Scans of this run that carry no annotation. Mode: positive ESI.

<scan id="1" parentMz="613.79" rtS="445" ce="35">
<productMz>454.7959 536.0114 580.6647</productMz>
<RelativeIntensity>21.8 21.8 100.0</RelativeIntensity>
</scan>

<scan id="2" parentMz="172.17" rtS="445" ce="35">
<productMz>130.8347 144.0271 153.8965 155.0419</productMz>
<RelativeIntensity>100.0 2.2 6.2 3.5</RelativeIntensity>
</scan>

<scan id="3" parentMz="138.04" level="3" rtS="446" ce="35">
<productMz>68.9083 108.7215 109.9168</productMz>
<RelativeIntensity>28.0 7.6 100.0</RelativeIntensity>
</scan>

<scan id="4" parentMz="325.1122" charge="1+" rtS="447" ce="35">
<productMz>162.8023 212.0894 216.9513 253.1190 258.7737 268.1620 269.2310 270.9576 288.2621 288.8963 307.2095</productMz>
<RelativeIntensity>4.0 3.8 2.6 3.5 7.6 100.0 74.5 8.0 7.9 39.3 6.5</RelativeIntensity>
</scan>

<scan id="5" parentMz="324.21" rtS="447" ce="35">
<productMz>212.1057 268.1587</productMz>
<RelativeIntensity>3.2 100.0</RelativeIntensity>
</scan>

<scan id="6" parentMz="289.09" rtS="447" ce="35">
<productMz>94.9606 124.8823 126.8868 144.8139 162.9765 171.1690 174.9941 180.8292 189.1482 192.8500 199.1810 200.9102 208.0995 211.0016 215.0858 216.9880 221.2486 227.0522 229.0022 233.1603 235.1339 241.2328 248.0162 252.9797 270.9395</productMz>
<RelativeIntensity>2.6 6.2 79.9 8.4 11.8 6.0 2.3 5.2 4.9 2.6 13.7 2.6 9.5 18.1 10.9 2.9 5.1 2.3 14.7 3.7 6.0 5.8 3.8 37.6 100.0</RelativeIntensity>
</scan>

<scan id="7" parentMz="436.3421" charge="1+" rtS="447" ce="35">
<productMz>260.0834 379.3974 391.0276 391.6765 401.2806</productMz>
<RelativeIntensity>2.1 6.8 100.0 12.0 5.2</RelativeIntensity>
</scan>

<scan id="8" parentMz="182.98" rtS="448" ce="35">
<productMz>141.8958 165.1112</productMz>
<RelativeIntensity>100.0 4.6</RelativeIntensity>
</scan>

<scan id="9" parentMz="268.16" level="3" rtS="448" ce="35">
<productMz>184.0459 212.0981 212.9379</productMz>
<RelativeIntensity>2.6 100.0 6.5</RelativeIntensity>
</scan>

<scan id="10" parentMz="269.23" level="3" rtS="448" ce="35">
<productMz>121.0160 167.0591 184.9034 210.0717 212.2202 213.0982 253.2102</productMz>
<RelativeIntensity>2.5 2.6 8.0 2.5 36.4 100.0 9.3</RelativeIntensity>
</scan>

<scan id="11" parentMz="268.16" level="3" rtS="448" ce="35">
<productMz>212.0401 252.1135</productMz>
<RelativeIntensity>100.0 6.1</RelativeIntensity>
</scan>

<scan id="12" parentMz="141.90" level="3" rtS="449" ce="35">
<productMz>97.8589 113.9537</productMz>
<RelativeIntensity>100.0 4.3</RelativeIntensity>
</scan>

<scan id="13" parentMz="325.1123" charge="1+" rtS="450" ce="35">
<productMz>135.0029 136.9690 144.9323 162.9659 213.1060 253.1474 258.8703 262.8386 268.3204 269.2771 271.0635 288.2811 288.9313 309.3800</productMz>
<RelativeIntensity>2.4 2.2 3.0 4.4 2.2 5.6 5.3 2.7 41.4 100.0 13.6 6.4 50.4 4.2</RelativeIntensity>
</scan>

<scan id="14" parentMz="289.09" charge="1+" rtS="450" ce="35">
<productMz>99.0052 126.8742 168.9765 171.1841 189.0611 222.9698 229.0315 241.2544 243.1742 245.1747 247.9072 252.8935 259.2453 261.2902 271.1040</productMz>
<RelativeIntensity>3.4 24.8 3.6 11.6 3.8 6.1 2.7 2.6 8.2 5.7 9.3 15.3 3.1 8.5 100.0</RelativeIntensity>
</scan>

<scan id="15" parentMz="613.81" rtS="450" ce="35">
<productMz>357.2836</productMz>
<RelativeIntensity>100.0</RelativeIntensity>
</scan>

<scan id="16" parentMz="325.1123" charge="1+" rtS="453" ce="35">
<productMz>126.9207 144.8208 162.9878 177.0227 212.2602 213.0885 246.7952 258.9215 268.1350 269.1590 271.1481 288.8588 307.1749</productMz>
<RelativeIntensity>2.3 4.7 2.0 2.5 4.2 6.1 5.9 12.9 84.3 100.0 14.1 63.8 9.1</RelativeIntensity>
</scan>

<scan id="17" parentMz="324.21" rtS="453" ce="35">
<productMz>212.0714 268.2468</productMz>
<RelativeIntensity>2.4 100.0</RelativeIntensity>
</scan>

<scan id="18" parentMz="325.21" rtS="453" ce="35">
<productMz>144.9240 198.8849 235.0859 252.9491 258.8676 268.2350 269.1643 271.0690 288.8069 307.0939</productMz>
<RelativeIntensity>2.3 3.1 2.2 3.3 6.6 24.5 100.0 9.8 54.0 7.0</RelativeIntensity>
</scan>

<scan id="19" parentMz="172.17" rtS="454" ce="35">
<productMz>113.0406 130.9120 148.9341 151.1982 153.9373 155.0433</productMz>
<RelativeIntensity>3.1 100.0 3.1 7.4 8.2 4.4</RelativeIntensity>
</scan>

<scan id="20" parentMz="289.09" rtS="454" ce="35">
<productMz>126.9282 140.8634 163.0430 171.0662 174.8766 178.8717 180.9522 187.1365 191.1415 210.9532 214.7815 223.0122 242.7996 244.9518 248.0522 253.0703 261.0958 264.9756 269.2947 271.0992 271.9253 279.9940</productMz>
<RelativeIntensity>71.4 4.7 9.0 4.4 7.0 2.8 2.9 2.2 5.1 3.3 2.1 28.6 6.8 3.9 7.2 32.1 7.4 4.2 3.5 100.0 3.8 7.2</RelativeIntensity>
</scan>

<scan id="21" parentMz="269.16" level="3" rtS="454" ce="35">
<productMz>212.0780 213.0830 253.0955</productMz>
<RelativeIntensity>33.3 100.0 12.8</RelativeIntensity>
</scan>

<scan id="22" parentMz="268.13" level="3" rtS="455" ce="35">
<productMz>119.8935 212.1212 252.3587</productMz>
<RelativeIntensity>2.2 100.0 15.7</RelativeIntensity>
</scan>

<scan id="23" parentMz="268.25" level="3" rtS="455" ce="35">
<productMz>212.0434 252.1767</productMz>
<RelativeIntensity>100.0 5.5</RelativeIntensity>
</scan>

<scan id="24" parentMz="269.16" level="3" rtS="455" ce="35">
<productMz>157.0518 185.1679 212.0813 213.0742 253.1049</productMz>
<RelativeIntensity>2.1 2.2 29.9 100.0 5.3</RelativeIntensity>
</scan>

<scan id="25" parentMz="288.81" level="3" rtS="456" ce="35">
<productMz>126.9653 130.5040 199.1077 252.4630 271.1026</productMz>
<RelativeIntensity>100.0 42.1 25.1 33.5 33.5</RelativeIntensity>
</scan>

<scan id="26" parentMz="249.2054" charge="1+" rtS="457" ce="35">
<productMz>127.1298 171.0412 172.8203 189.1184 229.0660 231.0319 245.9083</productMz>
<RelativeIntensity>2.3 2.9 100.0 4.3 3.4 9.4 7.6</RelativeIntensity>
</scan>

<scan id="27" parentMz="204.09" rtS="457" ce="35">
<productMz>96.9486 107.8619 113.9503 125.9181 137.8995 143.9900 144.9436 150.1914 155.9789 162.9480 168.0625 180.9558 183.0583 186.1279 187.0580 188.9714 192.1699</productMz>
<RelativeIntensity>3.7 2.5 84.7 13.6 13.4 31.1 4.6 6.8 21.5 41.9 100.0 20.0 5.0 56.2 2.3 2.9 7.7</RelativeIntensity>
</scan>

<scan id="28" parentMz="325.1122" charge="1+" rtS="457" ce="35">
<productMz>104.0970 144.9963 164.0949 205.7847 212.1121 215.0061 229.2783 233.1791 268.2580 269.2455 271.9944 281.2650 281.9816 289.7392 291.2876 308.0778 309.2180</productMz>
<RelativeIntensity>2.7 4.8 4.1 4.7 4.5 3.6 5.3 5.0 19.7 100.0 3.1 2.2 2.0 43.5 3.5 8.5 2.5</RelativeIntensity>
</scan>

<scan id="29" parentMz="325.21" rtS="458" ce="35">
<productMz>144.9178 162.9270 213.1870 253.1169 257.9003 258.8019 268.1731 269.2180 271.0059 288.1426 288.8185 307.0720</productMz>
<RelativeIntensity>2.2 4.4 2.6 4.6 3.7 7.3 19.9 100.0 17.8 4.5 57.4 8.0</RelativeIntensity>
</scan>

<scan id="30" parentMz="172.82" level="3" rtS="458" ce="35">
<productMz>114.3717 116.8700</productMz>
<RelativeIntensity>15.3 100.0</RelativeIntensity>
</scan>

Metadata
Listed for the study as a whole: food metagenome, blank sample
MS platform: LTQ-FT (Thermo Fisher Scientific)
Run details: organism: food metagenome; food: Honey
Project: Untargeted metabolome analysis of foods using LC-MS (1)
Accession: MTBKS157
